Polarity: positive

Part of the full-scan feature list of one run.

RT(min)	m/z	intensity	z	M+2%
16.01	633.423	7.2e1	-	-
16.01	615.412	6.4e1	-	-
16.01	616.412	5.3e1	-	-
16.01	696.671	3.0e1	-	-
16.01	284.191	2.4e1	-	-
16.01	650.393	1.9e1	-	-
16.02	338.340	7.8e1	-	-
16.02	634.621	7.0e1	-	-
16.02	250.180	6.9e1	-	-
16.02	536.523	6.7e1	-	-
16.02	548.517	6.0e1	-	-
16.02	618.419	5.5e1	-	-
16.02	182.193	3.6e1	-	-
16.02	663.666	3.3e1	-	-
16.02	186.984	2.6e1	-	-
16.02	483.473	1.8e1	-	-
16.02	193.157	1.8e1	-	-
16.02	648.640	6.5e1	-	-
16.02	228.196	6.1e1	-	-
16.02	182.961	3.4e1	-	-
16.02	701.688	2.5e1	-	-
16.02	331.261	1.9e1	-	-
16.02	493.445	1.7e1	-	-
16.03	275.273	6.0e1	-	-
16.03	332.295	5.4e1	-	-
16.03	407.277	4.8e1	-	-
16.03	496.477	3.5e1	-	-
16.03	714.675	2.9e1	-	-
16.04	686.645	3.8e1	-	-
16.04	560.508	3.7e1	-	-
16.04	142.992	2.1e1	-	-
16.05	200.168	5.4e1	-	-
16.05	661.645	3.1e1	-	-
16.05	471.253	2.4e1	-	-
16.05	928.234	2.3e1	-	-
16.05	493.276	2.1e1	-	-
16.06	222.148	7.9e1	-	-
16.06	638.662	5.5e1	-	-
16.06	642.604	4.3e1	-	-
16.07	512.516	4.0e1	-	-
